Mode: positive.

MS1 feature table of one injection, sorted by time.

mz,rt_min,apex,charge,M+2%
603.651,4.21,1.4e4,-,-
694.265,4.21,1.3e4,-,-
600.090,4.21,4.4e4,-,-
600.803,4.21,4.3e4,-,-
606.521,4.21,4.0e4,-,-
606.374,4.21,3.6e4,1,-
606.660,4.21,3.3e4,-,-
599.950,4.21,3.1e4,-,-
607.088,4.21,3.0e4,-,-
595.219,4.21,2.8e4,-,-
606.236,4.21,2.7e4,-,-
605.808,4.21,2.7e4,-,-
606.812,4.21,2.6e4,-,-
613.664,4.21,2.6e4,-,-
605.667,4.21,2.6e4,-,-
601.656,4.21,2.4e4,-,-
599.810,4.21,2.4e4,-,-
703.775,4.21,2.4e4,2,-
704.434,4.21,2.3e4,3,-
605.961,4.21,2.3e4,-,-
599.670,4.21,2.2e4,-,-
705.265,4.21,2.2e4,-,-
705.432,4.21,2.1e4,-,-
832.909,4.21,1.9e4,-,-
841.919,4.21,1.7e4,-,-
606.110,4.21,1.5e4,-,-
840.719,4.21,1.5e4,-,-
614.355,4.21,1.4e4,-,-
113.963,4.21,1.4e4,-,-
703.941,4.21,1.3e4,3,-
849.521,4.21,1.0e4,-,-
612.812,4.22,4.4e4,1,-
612.667,4.22,3.6e4,-,-
607.228,4.22,3.1e4,-,-
613.374,4.22,3.1e4,-,-
613.520,4.22,2.7e4,-,-
612.113,4.22,2.5e4,-,-
711.775,4.22,2.2e4,2,-
611.965,4.22,2.0e4,-,-
712.769,4.22,1.8e4,-,-
612.522,4.22,1.8e4,-,-
711.282,4.22,1.7e4,-,-
711.125,4.22,1.6e4,-,-
619.526,4.22,1.6e4,-,-
850.718,4.22,1.5e4,-,-
613.236,4.22,1.4e4,-,-
850.525,4.22,1.4e4,-,-
712.107,4.22,1.4e4,-,-
611.814,4.22,1.4e4,-,-
612.262,4.22,1.2e4,-,-
719.935,4.22,1.2e4,-,-
622.821,4.22,1.1e4,-,-
617.209,4.22,1.0e4,-,-
618.969,4.23,2.7e4,-,-
711.942,4.23,2.7e4,-,-
619.815,4.23,2.6e4,-,-
612.964,4.23,2.5e4,-,-
625.956,4.23,1.8e4,-,-
620.363,4.23,1.5e4,-,-
726.615,4.23,1.4e4,-,-
620.662,4.23,1.4e4,-,-
727.445,4.23,1.4e4,-,-
626.661,4.23,1.3e4,-,-
616.508,4.23,1.3e4,-,-
624.538,4.23,1.2e4,-,-
720.279,4.23,1.2e4,-,-
859.530,4.23,1.2e4,-,-
625.117,4.23,1.2e4,-,-
614.090,4.23,1.1e4,-,-
718.454,4.23,1.0e4,-,-
625.386,4.23,2.3e4,-,-
631.540,4.23,1.8e4,-,-
619.661,4.23,1.8e4,-,-
626.095,4.23,1.8e4,-,-
625.247,4.23,1.6e4,-,-
632.246,4.23,1.4e4,-,-
720.109,4.23,1.4e4,-,-
727.282,4.23,1.4e4,-,-
624.826,4.23,1.3e4,-,-
625.677,4.23,1.3e4,-,-
637.834,4.23,1.3e4,-,-
630.979,4.23,1.3e4,-,-
626.805,4.23,1.2e4,-,-
725.792,4.23,1.2e4,-,-
638.826,4.23,1.1e4,-,-
626.247,4.23,1.1e4,-,-
631.125,4.23,9.9e3,-,-
636.371,4.23,9.9e3,-,-
620.236,4.23,9.7e3,-,-
632.100,4.23,9.5e3,-,-
734.114,4.23,9.2e3,-,-
725.625,4.23,8.8e3,3,-
635.525,4.23,8.0e3,-,-
740.463,4.23,7.1e3,-,-
635.666,4.23,6.8e3,-,-
623.663,4.23,6.7e3,-,-
637.968,4.24,1.5e4,-,-
644.256,4.24,8.3e3,-,-
455.289,4.25,1.5e4,1,-
479.142,4.27,2.9e4,1,-
